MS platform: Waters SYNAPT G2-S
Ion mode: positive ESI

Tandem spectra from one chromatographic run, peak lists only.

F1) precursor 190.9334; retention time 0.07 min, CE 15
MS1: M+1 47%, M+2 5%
107.0505 28; 108.0573 11; 114.9164 9; 126.9132 27; 132.9049 100; 133.9034 17; 134.9011 14; 135.0434 19; 150.0556 16; 150.9115 15; 151.9113 17; 152.0615 12; 152.9041 10

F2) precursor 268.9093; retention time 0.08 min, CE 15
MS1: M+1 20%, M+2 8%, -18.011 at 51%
107.0496 27; 122.9486 41; 128.0592 20; 128.8959 37; 128.9521 23; 132.0465 22; 135.0027 20; 136.0587 45; 136.9323 30; 141.9576 39; 144.8668 27; 169.8613 20; 171.8635 22; 187.8856 22; 197.8639 57; 204.9065 75; 206.0226 34; 206.9019 28; 208.8592 42; 209.8744 34; 210.8736 26; 210.8841 100; 212.8747 26; 224.9143 50; 233.8560 24; 233.8645 23; 237.2962 30; 253.1583 23

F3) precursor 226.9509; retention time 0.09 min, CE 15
106.0677 19; 127.8901 12; 132.9018 100; 133.9146 13; 134.8959 11; 134.9041 11; 136.9051 9; 148.9120 23; 148.9222 9; 149.9054 68; 150.9019 9; 150.9140 38; 152.1485 16; 152.9069 8; 156.8891 9; 166.9326 11; 167.9196 55; 168.8901 29; 172.9194 8; 176.9330 13; 184.0977 16; 190.9265 13; 192.9241 12; 194.9062 13; 224.0090 8

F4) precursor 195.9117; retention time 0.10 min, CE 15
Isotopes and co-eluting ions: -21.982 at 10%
100.0757 100; 111.1336 57; 120.9504 87; 132.9037 60; 138.1155 87; 140.9324 63; 151.0855 100; 154.0658 83; 179.0629 53

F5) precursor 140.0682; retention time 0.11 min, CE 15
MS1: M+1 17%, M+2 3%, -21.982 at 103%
111.9691 100; 125.3751 56; 131.2234 59

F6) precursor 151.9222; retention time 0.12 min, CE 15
118.9206 80; 122.8868 70; 147.9274 100

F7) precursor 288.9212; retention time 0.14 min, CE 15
102.9532 29; 128.8732 32; 129.0676 29; 129.8800 20; 132.9058 100; 138.9147 19; 171.8604 73; 172.8641 22; 173.0815 34; 179.1061 35; 181.8259 19; 184.8813 21; 192.8823 38; 202.9008 43; 204.8234 26; 208.8619 49; 211.8619 47; 212.8663 21; 212.8755 38; 216.8720 40; 218.8867 25; 226.8853 19; 228.8857 83; 229.8763 54; 230.8896 18; 232.8262 25; 256.8882 23; 272.8765 24

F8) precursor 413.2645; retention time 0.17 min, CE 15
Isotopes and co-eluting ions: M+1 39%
140.9433 71; 156.8916 41; 189.9343 53; 240.8770 59; 244.8913 42; 269.7953 37; 278.7978 46; 283.8174 36; 300.8814 39; 300.8924 42; 305.8446 37; 306.7768 39; 306.8557 41; 309.8366 36; 312.9953 54; 314.7861 41; 321.2939 37; 324.8269 42; 330.8210 63; 334.7904 44; 336.0822 100; 340.8236 37; 355.7819 37; 357.8067 47; 359.8010 37; 368.8204 49; 379.8973 47; 413.2654 83

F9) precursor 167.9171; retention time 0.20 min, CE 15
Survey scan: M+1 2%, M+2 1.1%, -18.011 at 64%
104.9475 66; 109.1144 59; 122.9583 100

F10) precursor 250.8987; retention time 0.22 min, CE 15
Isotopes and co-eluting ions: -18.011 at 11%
102.9422 40; 113.9614 35; 128.8707 23; 128.9079 20; 132.9044 100; 133.9159 63; 134.9124 29; 147.9109 28; 150.0099 39; 150.9092 20; 151.9362 29; 163.9235 24; 167.9182 21; 172.8582 20; 173.8317 24; 182.9156 31; 192.0505 23; 194.9062 76; 196.8950 47; 200.9234 25; 218.9368 65

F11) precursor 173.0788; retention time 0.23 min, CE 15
102.0350 90; 119.0857 32; 121.9531 30; 127.9886 30; 128.8436 32; 134.9414 100; 140.9568 52

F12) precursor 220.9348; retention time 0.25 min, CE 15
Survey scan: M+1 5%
113.8902 32; 129.9049 40; 132.9015 38; 132.9055 100; 133.9105 43; 134.0844 93; 134.1437 56; 138.9371 47; 146.9569 36; 151.9218 77; 158.9074 43; 177.0494 68; 182.0865 52; 191.0062 38; 191.9941 45; 203.9354 43
